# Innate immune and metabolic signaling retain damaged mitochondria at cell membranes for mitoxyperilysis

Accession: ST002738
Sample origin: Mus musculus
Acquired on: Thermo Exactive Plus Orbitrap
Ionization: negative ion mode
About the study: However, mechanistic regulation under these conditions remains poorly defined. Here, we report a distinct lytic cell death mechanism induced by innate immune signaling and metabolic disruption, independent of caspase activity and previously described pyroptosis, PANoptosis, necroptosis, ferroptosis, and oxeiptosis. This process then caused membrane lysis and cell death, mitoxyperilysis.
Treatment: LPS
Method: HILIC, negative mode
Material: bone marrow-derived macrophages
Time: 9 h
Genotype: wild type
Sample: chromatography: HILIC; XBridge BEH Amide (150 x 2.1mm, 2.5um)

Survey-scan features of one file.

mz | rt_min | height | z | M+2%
85.043 | 5.36 | 1.5e5 | - | -
819.542 | 5.36 | 1.4e5 | - | -
91.633 | 5.40 | 1.0e6 | - | -
128.981 | 5.40 | 5.7e5 | - | -
807.505 | 5.40 | 5.6e5 | 1 | 29
758.501 | 5.40 | 4.1e5 | - | -
732.483 | 5.40 | 3.9e5 | - | -
134.895 | 5.40 | 3.9e5 | - | -
890.587 | 5.40 | 3.2e5 | - | -
782.501 | 5.40 | 2.6e5 | - | -
85.021 | 5.40 | 2.6e5 | - | -
121.041 | 5.40 | 2.5e5 | - | -
85.051 | 5.40 | 2.1e5 | - | -
176.039 | 5.40 | 1.9e5 | - | -
85.012 | 5.40 | 1.8e5 | - | -
129.051 | 5.40 | 1.4e5 | - | -
85.046 | 5.40 | 1.4e5 | - | -
147.030 | 5.44 | 6.8e5 | - | -
101.024 | 5.44 | 2.8e5 | - | -
129.041 | 5.44 | 2.3e5 | - | -
85.041 | 5.44 | 2.3e5 | - | -
134.865 | 5.44 | 2.2e5 | - | -
211.022 | 5.48 | 5.9e5 | - | -
89.024 | 5.48 | 5.0e5 | - | -
85.021 | 5.48 | 2.9e5 | - | -
118.927 | 5.48 | 2.7e5 | - | -
155.002 | 5.48 | 2.6e5 | - | -
303.009 | 5.48 | 2.3e5 | - | -
186.978 | 5.48 | 2.3e5 | - | -
281.248 | 5.48 | 1.9e5 | - | -
85.045 | 5.48 | 1.9e5 | - | -
145.014 | 5.48 | 1.3e5 | - | -
129.040 | 5.48 | 1.3e5 | - | -
125.929 | 5.52 | 1.5e5 | - | -
233.004 | 5.52 | 1.0e5 | - | -
324.992 | 5.56 | 1.6e5 | - | -
151.001 | 5.56 | 1.4e5 | - | -
297.153 | 5.56 | 8.4e4 | - | -
116.972 | 5.56 | 8.1e4 | - | -
132.868 | 5.60 | 3.0e5 | - | -
